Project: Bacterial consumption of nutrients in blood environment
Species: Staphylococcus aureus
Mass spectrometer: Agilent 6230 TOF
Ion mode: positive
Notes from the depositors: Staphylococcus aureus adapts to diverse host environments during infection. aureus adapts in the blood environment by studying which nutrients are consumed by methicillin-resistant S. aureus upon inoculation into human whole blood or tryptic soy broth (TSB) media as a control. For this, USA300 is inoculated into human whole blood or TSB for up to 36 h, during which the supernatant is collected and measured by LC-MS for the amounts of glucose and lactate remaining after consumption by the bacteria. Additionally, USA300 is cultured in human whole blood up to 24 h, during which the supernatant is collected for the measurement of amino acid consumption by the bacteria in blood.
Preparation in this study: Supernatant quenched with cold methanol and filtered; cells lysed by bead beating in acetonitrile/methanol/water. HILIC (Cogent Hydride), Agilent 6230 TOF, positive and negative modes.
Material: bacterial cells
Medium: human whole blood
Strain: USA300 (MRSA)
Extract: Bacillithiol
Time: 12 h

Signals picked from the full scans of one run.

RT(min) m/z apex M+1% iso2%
7.07 258.905 7.6e4 5 -
7.12 717.471 5.7e5 41 17
7.22 268.058 5.7e4 - -
7.25 60.078 5.6e4 - -
7.37 163.088 7.2e4 - -
7.40 188.133 6.6e4 - -
7.62 190.917 9.1e4 3 -
7.65 147.980 1.2e5 4 -
7.67 242.085 8.7e4 - -
7.69 204.129 9.8e5 11 1
7.75 200.074 4.2e5 9 8
7.79 162.117 9.3e5 - -
7.84 163.107 9.7e4 - -
7.90 106.952 2.1e5 - -
7.90 141.118 5.8e4 - -
7.94 164.996 6.2e4 - -
8.07 274.883 6.6e4 - -
8.10 140.072 1.4e5 7 -
8.10 177.140 6.4e4 14 -
8.12 257.154 7.4e4 - -
8.14 156.047 3.5e6 6 8
8.14 118.089 6.0e5 - -
8.14 274.880 6.6e4 - -
8.15 273.128 7.7e5 12 9
8.32 147.125 9.6e4 - -
8.37 146.122 1.2e6 - -
8.37 161.141 8.7e4 - -
8.42 290.855 8.4e4 - -
8.44 160.138 8.8e5 - -
8.44 122.928 6.0e5 - -
8.44 399.128 1.5e5 - -
8.44 206.892 1.4e5 - -
8.47 184.080 5.1e4 - -
8.52 124.926 9.3e4 - -
8.57 254.169 5.7e4 - -
8.60 182.064 1.1e5 9 -
8.65 188.134 1.1e5 11 -
8.80 177.141 6.2e4 - -
8.82 156.047 4.3e6 7 8
8.82 140.072 1.3e5 7 -
